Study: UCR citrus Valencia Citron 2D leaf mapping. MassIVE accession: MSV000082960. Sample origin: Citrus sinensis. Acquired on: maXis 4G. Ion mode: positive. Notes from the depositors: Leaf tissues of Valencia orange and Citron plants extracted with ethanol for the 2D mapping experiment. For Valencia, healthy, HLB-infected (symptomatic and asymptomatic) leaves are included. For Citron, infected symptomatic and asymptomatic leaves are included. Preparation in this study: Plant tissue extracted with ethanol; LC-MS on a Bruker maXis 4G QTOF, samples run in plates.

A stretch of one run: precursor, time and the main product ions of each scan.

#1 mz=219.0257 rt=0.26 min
84.9594[58]
143.9982[21]
147.0421[20]
160.0961[100]
162.0083[44]
168.0049[16]
193.0511[25]
200.0486[24]
209.0270[17]
209.0498[27]

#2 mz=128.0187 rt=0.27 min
81.0122[4]
82.0026[5]
86.9920[8]
97.0290[4]
100.0213[6]
105.0033[5]
110.0091[13]
110.9817[3]
125.0309[3]
128.0188[100]

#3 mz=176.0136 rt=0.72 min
92.9439[67]
102.9700[48]
106.9935[56]
124.9996[62]
129.0210[54]
152.9983[50]
156.9513[100]
156.9754[75]
170.9597[98]
176.0155[54]

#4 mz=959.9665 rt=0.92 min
259.9474[13]
273.0815[13]
521.9886[14]
749.4559[14]
754.8856[14]
793.2128[17]
817.4857[12]
922.0023[46]
957.9974[14]
959.9651[100]

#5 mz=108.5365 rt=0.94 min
87.0053[35]
92.2239[8]
97.5147[20]
98.5114[100]

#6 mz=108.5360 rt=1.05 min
77.9978[63]
86.0059[78]
87.0050[80]
103.9973[100]

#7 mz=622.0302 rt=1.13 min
157.0790[9]
262.9518[11]
289.9421[16]
331.9525[8]
482.8896[15]
513.4576[10]
513.8010[15]
540.0029[8]
585.6976[9]
622.0261[100]

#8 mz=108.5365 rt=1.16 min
86.0259[29]
87.0037[100]
96.0108[42]
105.0031[12]

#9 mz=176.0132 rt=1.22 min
84.9578[24]
115.0416[33]
124.9964[40]
143.0073[43]
151.0099[40]
156.9647[100]
158.0533[26]
170.9653[34]
172.9697[43]
176.0102[26]

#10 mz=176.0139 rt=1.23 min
125.0016[32]
133.9245[23]
134.0017[12]
150.0110[47]
154.0470[27]
156.9612[100]
158.0026[37]
176.0106[66]

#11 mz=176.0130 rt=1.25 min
116.9746[26]
125.0033[22]
138.9626[24]
141.9512[38]
144.9789[30]
147.0529[33]
156.9629[48]
158.0027[100]
172.9687[38]
176.0144[33]

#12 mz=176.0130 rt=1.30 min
125.0005[47]
156.9783[58]
157.9897[76]
158.9350[50]
160.9604[63]
166.0805[79]
176.0112[100]

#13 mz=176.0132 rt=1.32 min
84.9594[72]
86.0680[97]
102.9648[81]
130.9988[89]
132.0365[94]
139.0180[69]
156.9808[81]
157.0864[100]
158.0036[97]
165.0201[92]

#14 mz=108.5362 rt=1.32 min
87.0014[13]
88.5401[13]
89.5095[12]
95.0116[17]
95.3329[12]
98.5112[100]
98.6926[5]
99.9483[8]
105.2369[6]

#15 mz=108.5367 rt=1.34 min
87.0039[100]
95.0301[33]
96.0084[82]
97.0071[36]

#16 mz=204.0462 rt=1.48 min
107.0842[14]
111.0460[18]
133.1067[16]
146.0571[34]
159.0372[24]
170.0300[14]
188.0697[100]
189.0716[14]
193.0583[14]
195.0735[14]

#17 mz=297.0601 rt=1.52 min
99.9798[5]
105.0350[30]
106.0363[5]
115.0419[6]
136.0614[100]
147.0420[8]
183.0657[7]
244.0728[5]
245.0525[6]
277.0582[7]

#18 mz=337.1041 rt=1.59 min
109.0080[6]
145.0484[7]
203.0314[6]
252.0882[6]
258.8765[6]
278.8914[7]
294.9212[11]
303.0572[7]
305.0081[8]
337.1046[100]

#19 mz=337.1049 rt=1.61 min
95.0895[7]
157.9995[8]
198.0416[7]
211.0744[7]
243.0695[8]
294.9307[8]
312.9283[7]
322.9448[8]
335.1695[9]
337.1040[100]

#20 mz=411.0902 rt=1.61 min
136.0618[23]
145.0324[14]
174.0797[11]
177.0504[26]
233.0260[25]
259.0949[12]
367.1168[11]
409.0182[12]
409.0736[94]
411.0915[100]

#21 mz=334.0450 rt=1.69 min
77.0373[5]
105.0329[100]
106.0393[11]
147.0452[4]
149.0595[11]
150.0622[6]
165.0462[4]
215.0232[5]
297.0617[18]
298.0622[9]

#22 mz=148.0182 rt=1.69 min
83.0875[30]
88.9915[46]
91.0534[68]
105.0325[20]
119.0460[100]
130.0116[58]

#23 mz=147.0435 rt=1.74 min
119.0477[10]
120.0526[6]
147.0417[100]

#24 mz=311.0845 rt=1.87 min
85.0285[17]
161.0277[8]
193.0496[21]
237.0271[12]
267.0052[10]
270.0594[10]
270.0844[8]
279.0232[11]
279.0615[100]
288.0683[11]

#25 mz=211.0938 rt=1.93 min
123.0406[87]
124.9740[14]
133.9863[16]
167.0430[16]
172.9315[15]
176.0512[14]
185.0474[18]
199.0556[19]
203.0586[25]
211.0949[100]

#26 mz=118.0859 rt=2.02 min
102.0428[9]
118.0860[100]

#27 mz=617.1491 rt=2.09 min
448.8676[7]
456.3022[7]
510.1129[9]
540.0006[8]
581.1371[9]
599.0964[10]
599.1531[9]
614.1364[7]
615.2047[8]
617.1497[100]

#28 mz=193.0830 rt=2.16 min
132.0571[11]
132.1039[11]
148.9905[11]
152.0692[8]
153.9195[7]
161.0422[24]
169.0190[9]
184.9964[8]
188.9730[8]
193.0841[100]

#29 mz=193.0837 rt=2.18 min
110.0724[5]
115.0009[5]
117.0855[6]
120.0823[16]
135.0424[6]
150.9542[6]
161.0313[8]
162.0326[7]
174.9773[8]
193.0839[100]

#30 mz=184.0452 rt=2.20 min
91.0537[18]
97.9678[13]
113.9635[32]
141.9575[34]
142.9658[14]
143.9825[17]
151.9835[11]
159.9689[100]
170.0387[18]
177.9762[34]

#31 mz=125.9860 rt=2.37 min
84.9600[100]
99.0448[10]
120.9760[9]

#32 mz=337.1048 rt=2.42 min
127.0367[11]
177.0541[11]
211.0684[8]
261.0513[8]
262.0488[9]
276.0811[8]
276.9069[9]
278.9114[9]
294.9101[8]
337.1028[100]

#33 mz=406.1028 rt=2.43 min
85.0298[20]
153.0216[14]
261.0446[10]
266.0906[11]
279.0301[10]
325.0097[10]
359.0430[14]
377.0520[21]
395.0561[11]
406.1015[100]

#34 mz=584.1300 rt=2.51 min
207.0680[26]
209.0794[19]
313.0701[74]
314.0753[23]
405.0618[22]
437.0818[25]
455.0955[43]
565.1218[22]
581.1769[31]
584.1220[100]

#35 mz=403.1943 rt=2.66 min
85.0257[7]
97.0300[16]
105.0189[15]
109.0283[10]
127.0396[26]
145.0493[48]
153.0550[10]
159.0289[11]
185.1157[100]
231.0513[11]

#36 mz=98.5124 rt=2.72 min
87.0051[100]
88.0212[31]
90.9476[20]
96.0085[72]

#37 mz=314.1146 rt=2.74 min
143.0723[15]
149.0588[100]
158.9965[17]
191.0086[21]
203.0342[16]
203.0562[16]
215.1160[19]
230.0759[20]
284.0659[15]
302.0855[17]

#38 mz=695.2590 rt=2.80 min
207.0670[17]
263.0962[22]
281.1053[51]
299.1164[100]
300.1255[17]
317.1306[61]
341.1224[20]
505.2464[17]
523.2565[24]
695.2584[18]

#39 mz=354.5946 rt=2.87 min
153.0190[42]
177.0537[58]
203.0225[25]
237.0291[22]
301.0700[39]
303.0812[51]
325.0741[79]
334.0863[97]
341.9823[17]
343.0884[100]

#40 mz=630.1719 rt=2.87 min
85.0288[13]
153.0183[19]
177.0538[17]
301.0717[17]
303.0869[100]
304.0881[18]
377.0552[19]
395.0645[17]
476.1161[29]
630.1741[59]

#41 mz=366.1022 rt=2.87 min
85.0289[8]
153.0178[30]
177.0543[23]
219.0162[13]
237.0313[8]
301.0704[14]
303.0856[43]
325.0772[71]
334.0816[65]
343.0861[100]

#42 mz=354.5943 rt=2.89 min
85.0287[16]
153.0173[63]
177.0544[43]
203.0252[15]
234.9961[16]
237.0323[19]
303.0863[86]
325.0747[69]
334.0847[73]
343.0859[100]

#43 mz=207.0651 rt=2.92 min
119.0457[6]
132.0231[6]
147.0495[16]
149.0193[6]
175.0399[37]
176.0380[7]
177.0504[5]
179.0652[5]
184.9715[10]
207.0676[100]

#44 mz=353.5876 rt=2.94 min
167.0637[21]
212.9233[22]
219.0167[20]
223.0271[19]
282.0518[18]
287.0469[35]
301.0686[100]
302.0808[19]
305.0817[19]
324.0703[21]

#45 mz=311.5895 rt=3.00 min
176.0266[24]
177.0067[20]
201.0610[19]
204.0147[30]
206.0700[20]
222.0296[100]
240.0455[18]
262.0605[20]
270.0909[22]
274.0811[22]

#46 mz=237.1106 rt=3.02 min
123.0392[11]
147.0420[8]
163.0737[6]
189.0079[11]
193.0031[5]
194.9497[6]
212.9636[7]
230.9835[6]
231.1033[5]
237.1078[100]

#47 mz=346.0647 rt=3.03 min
161.0124[21]
177.0079[34]
181.0471[18]
215.1177[28]
219.0164[25]
243.1704[19]
289.0394[20]
332.0434[28]
333.0719[31]
346.0604[100]

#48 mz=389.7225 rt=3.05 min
86.0983[10]
175.0415[9]
185.1049[9]
207.0655[9]
237.1361[6]
244.1113[9]
277.0004[7]
340.2056[10]
354.2029[7]
389.7219[100]

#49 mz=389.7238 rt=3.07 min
86.0959[11]
177.0553[17]
237.1332[15]
254.1603[16]
340.2160[12]
345.4183[11]
352.1184[11]
354.2056[14]
375.7250[14]
389.7198[100]

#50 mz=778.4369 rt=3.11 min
194.1125[9]
207.0658[9]
334.1860[9]
337.1116[7]
386.0818[9]
467.0885[8]
707.1869[7]
725.1183[8]
775.3231[8]
778.4375[100]

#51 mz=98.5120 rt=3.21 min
83.0847[42]
87.0045[100]
96.0019[58]

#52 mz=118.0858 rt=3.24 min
78.9845[4]
118.0868[100]

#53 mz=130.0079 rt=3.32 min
78.9976[100]
102.0127[22]
105.0456[18]
106.9897[29]
115.9756[21]
127.0104[24]
128.0108[24]
130.0108[45]

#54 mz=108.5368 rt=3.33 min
87.0078[100]
95.0138[23]
96.0127[38]
98.0150[32]
98.9380[16]

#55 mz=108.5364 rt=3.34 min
87.0028[36]
96.0099[100]
97.9936[30]

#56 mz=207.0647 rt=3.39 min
120.0541[10]
147.0793[9]
155.0025[10]
164.0458[11]
175.0340[30]
176.0383[25]
181.0726[14]
184.9702[49]
202.9827[12]
207.0677[100]

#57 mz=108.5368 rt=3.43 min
77.9987[55]
88.0261[66]
96.0214[73]
105.0201[100]

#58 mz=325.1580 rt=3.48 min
99.0474[34]
153.1329[49]
175.1531[38]
219.0133[64]
238.0340[32]
301.1531[46]
303.9571[40]
306.1450[54]
314.1327[36]
315.1458[100]

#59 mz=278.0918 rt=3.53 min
128.0608[8]
213.0570[7]
227.0692[13]
228.0755[10]
229.0502[35]
235.0708[9]
244.0773[11]
254.9715[8]
259.0962[100]
260.1046[11]

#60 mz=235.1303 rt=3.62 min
105.0689[9]
117.0680[8]
189.1186[11]
190.0574[8]
202.9553[8]
203.0231[11]
211.9468[11]
215.0051[12]
229.9944[7]
235.1301[100]

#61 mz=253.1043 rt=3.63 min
121.0667[8]
123.0421[100]
124.0444[17]
137.0585[47]
138.0602[10]
165.0874[11]
179.0686[34]
198.9233[8]
234.9520[54]
253.1045[90]

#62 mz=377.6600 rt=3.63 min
270.1349[4]
274.0771[5]
340.6579[4]
354.6537[24]
355.1566[21]
355.6549[9]
359.6541[4]
368.6508[5]
375.6649[5]
377.6585[100]

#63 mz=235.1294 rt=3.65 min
130.9977[6]
144.9819[6]
158.0702[4]
195.0157[4]
200.9469[6]
212.9738[12]
218.0562[5]
231.9314[12]
232.9452[8]
235.1312[100]

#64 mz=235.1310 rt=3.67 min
133.0157[5]
144.9148[5]
166.9583[5]
204.0612[8]
204.9457[5]
207.9684[6]
212.9632[5]
213.9177[11]
216.9586[7]
235.1329[100]

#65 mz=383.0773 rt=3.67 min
95.0497[13]
105.0340[100]
106.0372[18]
220.9388[8]
279.9688[8]
329.9367[9]
330.0779[7]
365.1083[10]
380.9550[8]
383.0744[18]

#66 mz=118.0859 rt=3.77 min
95.9406[4]
118.0855[100]

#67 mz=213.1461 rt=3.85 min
84.9604[29]
125.9870[19]
133.9844[21]
143.9941[13]
155.1503[9]
160.0731[11]
170.0683[8]
208.9992[9]
211.0480[10]
213.1476[100]

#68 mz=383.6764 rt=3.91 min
259.1105[2]
312.1452[1]
313.1322[1]
341.1723[2]
360.6660[2]
368.6685[4]
369.6796[4]
374.6740[11]
375.1727[5]
383.6768[100]

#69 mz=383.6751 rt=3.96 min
147.1208[5]
212.1403[5]
243.0348[4]
257.0807[5]
368.6608[5]
374.6689[24]
375.6721[5]
377.1822[4]
382.1300[6]
383.6772[100]

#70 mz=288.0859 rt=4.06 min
158.9953[11]
229.0821[13]
243.1074[13]
250.9196[14]
255.0487[31]
258.0364[14]
273.0634[57]
275.0591[25]
286.1383[13]
288.0900[100]

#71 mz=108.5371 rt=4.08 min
96.0093[44]
98.5107[100]

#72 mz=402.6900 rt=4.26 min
130.0650[13]
176.0764[2]
201.0361[2]
240.0559[2]
331.1554[3]
332.1563[2]
339.1444[3]
353.1689[6]
355.8922[2]
402.6908[100]

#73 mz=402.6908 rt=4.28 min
130.0636[14]
162.0554[6]
258.0898[6]
323.1598[6]
337.1540[6]
343.2438[7]
353.1573[6]
362.9496[6]
387.1056[7]
402.6893[100]

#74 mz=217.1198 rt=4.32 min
106.0657[9]
132.0362[9]
183.1444[5]
184.0519[18]
188.9691[8]
190.9478[8]
193.0480[11]
195.0067[9]
196.9974[10]
217.1222[100]

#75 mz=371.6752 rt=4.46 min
240.1133[4]
285.1380[4]
326.6663[6]
328.1539[5]
335.6540[3]
338.8856[3]
340.6566[10]
349.6603[14]
363.1652[4]
371.6765[100]

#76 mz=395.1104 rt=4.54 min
206.1132[13]
219.0763[12]
249.0506[14]
265.1258[12]
319.3719[13]
349.0688[15]
352.1098[13]
354.8824[13]
370.8571[12]
395.1047[100]

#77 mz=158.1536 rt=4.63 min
102.0886[32]
106.9916[51]
116.9797[16]
124.9990[23]
133.9808[41]
139.0815[11]
142.0885[13]
143.0160[15]
152.9980[13]
158.1569[100]

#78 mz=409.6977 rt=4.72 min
130.0663[14]
229.0861[3]
231.1333[2]
345.6657[3]
360.1775[2]
370.8839[2]
388.9023[2]
400.6873[2]
401.1921[2]
409.6992[100]

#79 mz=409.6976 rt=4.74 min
130.0634[13]
229.0869[2]
325.1060[3]
345.1676[4]
368.1818[3]
370.8821[7]
386.6906[3]
387.1166[3]
395.6965[4]
409.6972[100]

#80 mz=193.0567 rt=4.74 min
81.0549[11]
134.0782[12]
135.0433[19]
141.0209[11]
161.0368[38]
170.0410[100]
170.9584[12]
173.0429[16]
179.0469[58]
180.0460[12]

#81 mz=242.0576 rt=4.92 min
95.0781[67]
131.0510[84]
155.0610[86]
189.0525[100]
199.0374[65]
201.0633[65]
212.0346[84]
220.0436[63]
222.0238[90]
233.0450[65]

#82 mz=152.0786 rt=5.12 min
105.0328[32]
108.0401[26]
118.0768[31]
119.1429[24]
122.0519[19]
129.0636[100]
138.0213[41]
138.0727[24]
150.0757[28]
152.0806[71]

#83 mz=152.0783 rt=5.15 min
96.9946[42]
115.9979[36]
120.0572[51]
128.0188[76]
129.0651[42]
132.0420[79]
136.9966[37]
138.0677[53]
146.0298[81]
150.0739[100]

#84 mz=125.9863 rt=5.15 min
84.9596[100]
85.9656[7]
97.0060[8]
102.9687[20]
125.9848[19]

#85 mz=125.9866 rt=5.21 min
84.9598[100]
88.9273[15]
102.9709[6]

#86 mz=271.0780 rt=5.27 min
186.0571[68]
230.9243[43]
234.0495[48]
235.7573[49]
249.9449[39]
256.0163[44]
256.2613[65]
257.0732[100]
258.0747[49]
261.0656[44]

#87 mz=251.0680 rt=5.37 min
119.0833[4]
167.9175[4]
173.0947[4]
182.0772[6]
208.9537[5]
226.9541[5]
229.0780[5]
241.0306[5]
249.0250[5]
251.0683[100]

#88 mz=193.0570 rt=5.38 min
124.0376[17]
135.0426[35]
152.0331[19]
169.0536[15]
170.0396[100]
170.9650[15]
179.0464[66]
185.0609[24]
187.0251[16]
191.0528[27]

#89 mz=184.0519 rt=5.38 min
141.0699[11]
155.1039[8]
156.8400[9]
161.0385[15]
170.0397[100]
171.0488[9]
179.0461[62]
180.0597[15]
182.0520[21]
184.0516[8]

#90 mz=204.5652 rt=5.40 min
114.9697[50]
119.0874[55]
128.9503[72]
161.0350[37]
170.0420[41]
182.0495[43]
185.0590[44]
186.0585[30]
192.0368[100]
193.0556[63]

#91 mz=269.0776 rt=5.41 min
167.0810[34]
185.0588[45]
194.0814[39]
213.0620[52]
224.0169[35]
241.0848[38]
251.0644[100]
252.0686[49]
259.0676[54]
266.0763[97]

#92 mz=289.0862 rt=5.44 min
155.0851[7]
229.0855[18]
251.0674[25]
257.0667[12]
266.0702[56]
269.0753[7]
275.0750[100]
276.0767[12]
284.0851[7]
285.0453[9]

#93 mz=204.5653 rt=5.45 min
155.0107[21]
160.0152[79]
170.0397[24]
172.0258[62]
173.0507[20]
176.0249[22]
184.0494[50]
185.0498[33]
192.0372[100]
193.0557[73]

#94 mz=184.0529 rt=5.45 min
141.9591[6]
152.0321[8]
155.0442[7]
155.0829[8]
161.0370[81]
170.0407[100]
171.0433[6]
179.0455[32]
182.0493[17]
184.0539[6]

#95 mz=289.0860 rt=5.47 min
161.0380[6]
211.0756[5]
229.0862[23]
248.0575[7]
251.0664[12]
257.0628[17]
266.0702[77]
275.0749[100]
276.0777[7]
287.0851[6]

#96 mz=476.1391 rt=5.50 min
229.0848[16]
251.0676[100]
252.0709[7]
257.0658[10]
266.0698[18]
269.0784[29]
275.0752[6]
303.0540[5]
371.1052[24]
380.1096[10]

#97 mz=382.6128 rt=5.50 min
175.0384[10]
229.0854[14]
257.0642[24]
266.0697[65]
275.0731[39]
303.0529[17]
362.0998[9]
371.1051[100]
372.1057[16]
380.1100[47]

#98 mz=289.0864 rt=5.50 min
211.0737[6]
213.0567[6]
229.0848[26]
248.0601[6]
251.0717[11]
257.0661[23]
266.0703[89]
275.0750[100]
276.0799[8]
285.0424[9]

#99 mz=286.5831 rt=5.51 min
157.0641[7]
175.0416[13]
201.0536[10]
213.0507[10]
229.0853[38]
257.0645[32]
266.0718[100]
273.0780[12]
275.0748[98]
276.0757[8]

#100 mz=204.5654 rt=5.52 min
95.0878[22]
169.0215[19]
170.0425[33]
172.0269[65]
179.0472[22]
185.0632[22]
191.0559[33]
192.0363[89]
193.0580[100]
202.0628[24]
